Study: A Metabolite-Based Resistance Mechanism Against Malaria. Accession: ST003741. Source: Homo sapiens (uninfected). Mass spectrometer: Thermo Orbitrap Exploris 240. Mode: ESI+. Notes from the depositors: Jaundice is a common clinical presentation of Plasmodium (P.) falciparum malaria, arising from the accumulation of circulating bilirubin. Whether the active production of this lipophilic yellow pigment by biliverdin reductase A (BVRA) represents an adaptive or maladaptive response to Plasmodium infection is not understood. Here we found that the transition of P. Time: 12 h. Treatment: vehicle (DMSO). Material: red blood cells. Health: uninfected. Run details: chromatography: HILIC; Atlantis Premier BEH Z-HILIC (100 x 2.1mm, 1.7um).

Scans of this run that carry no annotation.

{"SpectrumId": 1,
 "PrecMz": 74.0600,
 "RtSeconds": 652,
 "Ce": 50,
 "moz": [46.0650, 74.0598],
 "int": [999, 65]}

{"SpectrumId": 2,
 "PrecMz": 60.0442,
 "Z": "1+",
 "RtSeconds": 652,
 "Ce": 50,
 "moz": [42.0337, 43.0178, 60.0443],
 "int": [28, 315, 999]}

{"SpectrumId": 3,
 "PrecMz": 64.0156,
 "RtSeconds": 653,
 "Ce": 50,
 "moz": [42.3299, 43.5254, 44.6847, 44.6871, 44.7926, 45.5888, 48.8564, 49.2078, 49.6952, 54.5867, 55.5676, 57.1586, 57.3896, 57.4100, 58.0220, 61.7219, 61.9912, 62.2976],
 "int": [870, 999, 894, 914, 848, 888, 847, 963, 846, 856, 843, 988, 844, 934, 855, 881, 871, 866]}

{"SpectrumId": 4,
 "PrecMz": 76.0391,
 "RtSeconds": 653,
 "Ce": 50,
 "moz": [45.2598, 76.0396],
 "int": [969, 999]}

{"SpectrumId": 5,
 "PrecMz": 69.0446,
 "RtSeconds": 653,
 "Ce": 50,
 "moz": [67.1767, 69.0446],
 "int": [116, 999]}

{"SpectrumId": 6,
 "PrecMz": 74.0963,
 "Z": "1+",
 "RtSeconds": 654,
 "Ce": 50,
 "moz": [46.0650, 74.0963],
 "int": [98, 999]}

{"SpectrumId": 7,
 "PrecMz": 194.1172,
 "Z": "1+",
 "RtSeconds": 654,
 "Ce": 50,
 "moz": [58.0652, 107.0491, 135.0439, 194.1168],
 "int": [223, 300, 999, 560]}

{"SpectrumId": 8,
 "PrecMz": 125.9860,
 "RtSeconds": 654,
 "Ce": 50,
 "moz": [71.9960, 80.0496, 87.9567, 108.0444],
 "int": [143, 168, 154, 999]}

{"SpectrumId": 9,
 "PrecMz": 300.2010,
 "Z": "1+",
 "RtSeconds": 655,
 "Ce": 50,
 "moz": [162.4668, 203.1335],
 "int": [999, 902]}

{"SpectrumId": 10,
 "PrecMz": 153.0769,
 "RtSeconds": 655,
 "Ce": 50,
 "moz": [59.0595, 88.0577, 106.0685, 135.0660],
 "int": [54, 999, 164, 113]}

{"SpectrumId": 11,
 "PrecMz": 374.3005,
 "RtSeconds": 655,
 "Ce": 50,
 "moz": [58.6092, 60.4620, 89.2073, 102.3896, 110.1249, 112.2583, 152.0924],
 "int": [999, 855, 835, 903, 851, 858, 807]}

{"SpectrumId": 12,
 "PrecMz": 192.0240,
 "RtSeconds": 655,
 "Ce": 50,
 "moz": [55.4211, 61.1860, 61.8743, 127.6420, 128.1923],
 "int": [897, 793, 941, 999, 899]}

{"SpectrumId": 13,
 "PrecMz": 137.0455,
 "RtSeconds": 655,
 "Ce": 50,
 "moz": [45.9634, 137.0458],
 "int": [73, 999]}

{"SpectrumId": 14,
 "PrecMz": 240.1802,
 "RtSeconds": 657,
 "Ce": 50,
 "moz": [53.4409, 54.7809, 63.4963, 94.6642, 94.6718, 94.6937, 195.9907, 231.1209],
 "int": [707, 691, 748, 848, 999, 704, 718, 756]}

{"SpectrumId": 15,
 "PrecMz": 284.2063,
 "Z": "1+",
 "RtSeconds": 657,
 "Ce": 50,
 "moz": [57.9779, 58.9784, 65.4242, 95.5592, 172.0106],
 "int": [999, 912, 904, 991, 910]}

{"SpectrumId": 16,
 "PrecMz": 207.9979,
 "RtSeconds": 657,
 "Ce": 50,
 "moz": [49.9485, 58.0496, 61.0504, 67.8929, 71.0042, 76.9938, 77.8791, 102.0902, 102.9192, 131.8939, 149.0605, 151.1373, 153.9984, 159.8812, 173.8549, 177.8122, 190.9980, 197.9607],
 "int": [772, 680, 764, 724, 836, 758, 863, 755, 697, 730, 999, 683, 691, 716, 683, 776, 705, 773]}

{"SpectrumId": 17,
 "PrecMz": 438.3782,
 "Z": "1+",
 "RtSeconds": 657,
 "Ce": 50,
 "moz": [52.6073, 100.4528, 109.5418, 124.4318],
 "int": [935, 937, 984, 999]}

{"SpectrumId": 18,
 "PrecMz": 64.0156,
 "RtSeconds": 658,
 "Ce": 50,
 "moz": [63.6293, 63.8573],
 "int": [999, 984]}

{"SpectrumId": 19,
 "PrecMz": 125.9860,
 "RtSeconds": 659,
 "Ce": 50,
 "moz": [52.1360, 67.8440, 108.0441, 108.3175],
 "int": [135, 143, 999, 139]}

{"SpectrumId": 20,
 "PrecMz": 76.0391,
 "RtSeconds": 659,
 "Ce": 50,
 "moz": [41.0029, 55.1434],
 "int": [790, 999]}

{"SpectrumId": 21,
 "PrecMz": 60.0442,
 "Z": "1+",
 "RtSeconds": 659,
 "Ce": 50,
 "moz": [42.0337, 43.0178, 60.0443],
 "int": [27, 363, 999]}

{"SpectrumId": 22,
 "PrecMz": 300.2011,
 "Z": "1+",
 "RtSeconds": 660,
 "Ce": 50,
 "moz": [81.5009, 110.4921, 136.7417, 161.3318, 226.6324],
 "int": [912, 980, 956, 999, 962]}

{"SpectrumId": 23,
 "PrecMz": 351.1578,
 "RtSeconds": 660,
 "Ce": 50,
 "moz": [85.0282, 111.9427, 116.9845, 120.9801, 129.8881, 136.9242, 138.9523, 159.9910, 178.0000, 243.8445, 260.9994, 315.0135],
 "int": [999, 149, 158, 123, 124, 130, 132, 324, 165, 155, 150, 347]}

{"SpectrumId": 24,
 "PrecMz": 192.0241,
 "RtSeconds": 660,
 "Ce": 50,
 "moz": [44.3559, 110.4638, 170.9961, 180.8795],
 "int": [999, 862, 744, 867]}

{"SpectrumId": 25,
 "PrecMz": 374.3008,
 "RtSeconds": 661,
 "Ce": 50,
 "moz": [63.8014, 70.4805, 98.9215, 154.5851, 352.3706],
 "int": [803, 720, 728, 948, 999]}

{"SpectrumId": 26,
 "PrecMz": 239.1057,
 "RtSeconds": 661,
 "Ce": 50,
 "moz": [51.0791, 88.0753, 89.0598, 98.8539, 131.1183, 239.1039],
 "int": [203, 183, 721, 205, 349, 999]}

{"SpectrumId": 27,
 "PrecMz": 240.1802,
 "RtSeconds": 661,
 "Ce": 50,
 "moz": [65.4387, 67.5284, 76.8318, 94.1640, 153.1988, 159.2038],
 "int": [906, 893, 999, 936, 946, 979]}

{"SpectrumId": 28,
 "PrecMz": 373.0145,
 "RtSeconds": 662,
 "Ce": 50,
 "moz": [63.2287, 93.2193, 137.8943, 146.2507, 330.5844],
 "int": [921, 921, 912, 981, 999]}

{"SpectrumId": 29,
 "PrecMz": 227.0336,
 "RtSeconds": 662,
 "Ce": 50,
 "moz": [58.9840, 60.6072, 63.5525, 64.3978, 85.8505, 98.7390, 130.0412, 204.3061],
 "int": [937, 958, 874, 855, 929, 999, 759, 942]}

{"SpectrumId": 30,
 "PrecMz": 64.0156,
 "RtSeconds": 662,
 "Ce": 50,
 "moz": [40.7640, 48.4922, 51.6300],
 "int": [818, 861, 999]}

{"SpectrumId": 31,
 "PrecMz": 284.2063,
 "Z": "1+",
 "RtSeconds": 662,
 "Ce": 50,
 "moz": [55.9910, 69.0607, 82.1033, 86.0754, 115.9864],
 "int": [736, 840, 813, 729, 999]}

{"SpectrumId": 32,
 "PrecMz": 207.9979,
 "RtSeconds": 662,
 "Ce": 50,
 "moz": [108.7300, 134.0884],
 "int": [744, 999]}

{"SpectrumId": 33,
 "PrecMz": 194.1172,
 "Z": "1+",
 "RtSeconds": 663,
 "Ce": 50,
 "moz": [58.0651, 107.0491, 135.0439, 194.1175],
 "int": [266, 250, 999, 481]}

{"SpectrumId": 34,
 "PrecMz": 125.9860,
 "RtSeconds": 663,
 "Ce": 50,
 "moz": [69.0405, 108.0443],
 "int": [114, 999]}

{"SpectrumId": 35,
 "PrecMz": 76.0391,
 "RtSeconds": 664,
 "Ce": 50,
 "moz": [40.4858, 40.9601, 41.7349, 51.4248, 59.6236],
 "int": [999, 847, 793, 988, 879]}

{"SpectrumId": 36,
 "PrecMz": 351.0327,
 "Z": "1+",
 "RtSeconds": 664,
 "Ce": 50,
 "moz": [63.8182, 86.3427, 205.9776, 247.5793],
 "int": [779, 999, 717, 731]}

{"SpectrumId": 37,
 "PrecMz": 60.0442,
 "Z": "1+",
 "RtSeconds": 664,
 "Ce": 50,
 "moz": [42.0338, 43.0178, 60.0443],
 "int": [29, 412, 999]}

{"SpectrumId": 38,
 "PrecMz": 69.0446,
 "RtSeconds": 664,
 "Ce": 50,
 "moz": [69.0445],
 "int": [999]}

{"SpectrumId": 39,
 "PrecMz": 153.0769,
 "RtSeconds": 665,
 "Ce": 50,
 "moz": [44.0485, 88.0578, 106.0685, 135.0663],
 "int": [112, 999, 209, 154]}

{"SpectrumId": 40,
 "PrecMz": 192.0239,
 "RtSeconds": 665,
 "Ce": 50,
 "moz": [48.0689, 50.1312, 51.3302, 114.3587],
 "int": [953, 867, 999, 932]}

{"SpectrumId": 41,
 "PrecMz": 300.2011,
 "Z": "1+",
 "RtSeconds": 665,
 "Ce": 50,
 "moz": [57.8110, 72.4737, 94.6764, 95.0854, 95.0994, 109.7861, 116.2522, 139.6846, 183.4167],
 "int": [719, 714, 760, 781, 999, 746, 716, 691, 725]}

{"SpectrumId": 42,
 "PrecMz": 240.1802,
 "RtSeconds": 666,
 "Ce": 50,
 "moz": [51.7802, 182.8335],
 "int": [999, 910]}

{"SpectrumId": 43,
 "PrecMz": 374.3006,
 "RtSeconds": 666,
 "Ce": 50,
 "moz": [56.8299, 62.4411, 88.3760, 168.2400, 203.0979, 218.2276],
 "int": [748, 735, 735, 999, 724, 749]}

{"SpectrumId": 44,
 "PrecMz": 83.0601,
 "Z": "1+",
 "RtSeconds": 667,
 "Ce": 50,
 "moz": [42.0337, 83.0602],
 "int": [999, 324]}

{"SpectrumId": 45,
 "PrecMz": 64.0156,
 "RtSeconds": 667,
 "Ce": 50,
 "moz": [44.9887, 48.0204],
 "int": [745, 999]}

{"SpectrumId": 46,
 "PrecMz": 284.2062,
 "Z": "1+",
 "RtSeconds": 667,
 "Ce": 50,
 "moz": [59.5834, 89.0597, 131.2273, 145.1718, 158.4035],
 "int": [999, 906, 963, 931, 909]}

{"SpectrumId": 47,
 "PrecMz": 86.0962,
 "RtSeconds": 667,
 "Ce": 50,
 "moz": [67.3424, 86.0961],
 "int": [235, 999]}

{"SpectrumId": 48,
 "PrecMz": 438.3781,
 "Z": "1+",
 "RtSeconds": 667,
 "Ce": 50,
 "moz": [71.5213, 100.2200, 106.7884, 134.1315, 151.4123, 158.2479, 203.7068],
 "int": [973, 855, 999, 898, 861, 837, 849]}

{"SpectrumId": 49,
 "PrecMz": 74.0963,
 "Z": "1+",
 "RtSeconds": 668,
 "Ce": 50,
 "moz": [46.0651, 74.0964],
 "int": [108, 999]}

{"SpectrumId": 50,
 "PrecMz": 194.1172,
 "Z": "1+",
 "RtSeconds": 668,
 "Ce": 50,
 "moz": [50.0090, 58.0651, 107.0497, 135.0440, 194.1170],
 "int": [67, 313, 238, 999, 549]}

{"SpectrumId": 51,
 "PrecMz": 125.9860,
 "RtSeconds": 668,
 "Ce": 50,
 "moz": [50.0854, 84.3159, 103.6270, 108.0444, 122.1248],
 "int": [129, 115, 119, 999, 160]}

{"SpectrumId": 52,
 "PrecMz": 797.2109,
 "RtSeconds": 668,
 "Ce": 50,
 "moz": [86.0962, 90.9248, 110.0710, 157.8422, 434.6543, 771.6505],
 "int": [482, 442, 999, 461, 445, 503]}

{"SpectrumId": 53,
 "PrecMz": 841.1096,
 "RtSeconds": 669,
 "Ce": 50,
 "moz": [91.9012, 98.9724, 110.0715, 120.0814, 214.1156],
 "int": [304, 315, 999, 303, 266]}

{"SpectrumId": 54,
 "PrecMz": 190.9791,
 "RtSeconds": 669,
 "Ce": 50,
 "moz": [49.1083, 52.8156, 66.6589, 66.8338, 70.1019, 105.9628, 161.8967, 164.3449],
 "int": [797, 917, 741, 738, 822, 953, 999, 879]}

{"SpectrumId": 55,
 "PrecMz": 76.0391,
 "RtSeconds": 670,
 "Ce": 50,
 "moz": [40.7076, 43.6437, 76.0398],
 "int": [693, 742, 999]}

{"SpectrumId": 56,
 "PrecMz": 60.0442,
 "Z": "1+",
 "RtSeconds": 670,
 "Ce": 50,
 "moz": [42.0338, 43.0178, 60.0443],
 "int": [24, 356, 999]}

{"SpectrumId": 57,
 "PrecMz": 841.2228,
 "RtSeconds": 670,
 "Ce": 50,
 "moz": [401.2426, 404.7264, 409.2866, 434.2066, 434.6430, 457.1953, 460.9773, 487.6480, 506.7643, 532.8446, 564.1784, 598.8358, 599.8392, 717.0411, 741.1154, 764.0370, 769.4185, 802.4608],
 "int": [831, 879, 921, 871, 818, 878, 918, 879, 924, 850, 910, 806, 992, 841, 905, 861, 905, 999]}

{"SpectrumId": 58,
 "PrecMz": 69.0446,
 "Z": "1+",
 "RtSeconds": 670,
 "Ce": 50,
 "moz": [40.6788, 41.0358, 42.8120, 43.4299, 51.4810, 59.3424, 65.7307, 69.0447],
 "int": [110, 102, 107, 127, 117, 129, 119, 999]}

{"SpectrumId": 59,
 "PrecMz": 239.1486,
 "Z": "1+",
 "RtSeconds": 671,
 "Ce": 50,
 "moz": [65.0278, 70.0653, 89.0597],
 "int": [228, 257, 999]}

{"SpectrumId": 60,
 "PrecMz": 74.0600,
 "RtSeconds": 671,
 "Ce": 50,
 "moz": [46.0650, 74.0602],
 "int": [999, 66]}

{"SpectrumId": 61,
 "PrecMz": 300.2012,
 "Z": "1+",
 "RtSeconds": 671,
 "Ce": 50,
 "moz": [91.0945, 96.0917, 131.8427, 273.8695],
 "int": [818, 882, 999, 850]}

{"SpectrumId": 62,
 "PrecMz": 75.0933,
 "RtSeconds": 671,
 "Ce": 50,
 "moz": [46.0650, 47.0622, 47.0684, 69.2835],
 "int": [999, 339, 757, 277]}

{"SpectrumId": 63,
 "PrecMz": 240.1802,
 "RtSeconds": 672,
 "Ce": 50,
 "moz": [65.7290, 68.2216, 70.3297, 94.0830, 188.5550, 216.9615, 237.4966],
 "int": [973, 916, 999, 834, 747, 769, 854]}

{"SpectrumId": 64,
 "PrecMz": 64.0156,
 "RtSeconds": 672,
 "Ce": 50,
 "moz": [43.6254, 55.5179, 61.7812],
 "int": [999, 885, 841]}

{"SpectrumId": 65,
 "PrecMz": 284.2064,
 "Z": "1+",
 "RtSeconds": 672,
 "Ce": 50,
 "moz": [67.8118, 78.1169, 153.6212, 160.1120],
 "int": [919, 999, 796, 799]}

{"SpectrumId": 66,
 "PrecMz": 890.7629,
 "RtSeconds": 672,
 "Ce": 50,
 "moz": [110.0715, 120.0810, 192.1459, 856.6057],
 "int": [999, 426, 200, 254]}

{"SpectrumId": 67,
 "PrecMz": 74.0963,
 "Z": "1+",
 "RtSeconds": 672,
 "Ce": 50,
 "moz": [46.0651, 74.0964],
 "int": [103, 999]}

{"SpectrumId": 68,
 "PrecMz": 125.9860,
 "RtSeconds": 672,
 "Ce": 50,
 "moz": [45.8972, 55.3528, 84.9598, 108.0444],
 "int": [123, 117, 164, 999]}

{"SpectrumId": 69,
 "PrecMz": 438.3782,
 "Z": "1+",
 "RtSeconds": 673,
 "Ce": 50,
 "moz": [89.0599, 103.7835, 168.0879, 232.4258, 258.7613],
 "int": [999, 839, 864, 856, 943]}

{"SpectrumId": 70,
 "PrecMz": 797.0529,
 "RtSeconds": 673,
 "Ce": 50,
 "moz": [84.0808, 86.0967, 110.0714, 131.9377, 163.0774, 336.0730, 641.8878, 672.6823, 714.3337],
 "int": [528, 510, 999, 395, 387, 399, 376, 380, 391]}

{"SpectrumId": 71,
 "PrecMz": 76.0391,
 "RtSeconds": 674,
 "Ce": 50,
 "moz": [41.1242, 56.5882, 58.0652, 76.0389],
 "int": [803, 773, 999, 854]}

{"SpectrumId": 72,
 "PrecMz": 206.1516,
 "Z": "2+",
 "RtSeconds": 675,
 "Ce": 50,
 "moz": [55.9946, 56.1582, 68.7111, 72.2310, 75.7681, 84.0807, 96.7165, 101.9771, 103.6112, 104.7298, 156.1940, 190.0626, 206.1516],
 "int": [328, 289, 397, 325, 313, 461, 373, 293, 317, 311, 342, 307, 999]}

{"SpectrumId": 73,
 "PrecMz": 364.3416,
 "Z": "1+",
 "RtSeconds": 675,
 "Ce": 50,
 "moz": [51.5223, 56.1548, 134.9382, 163.9228, 177.2701],
 "int": [897, 868, 999, 923, 839]}

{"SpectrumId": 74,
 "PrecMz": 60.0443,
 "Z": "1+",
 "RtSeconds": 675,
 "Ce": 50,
 "moz": [43.0178, 60.0443],
 "int": [368, 999]}
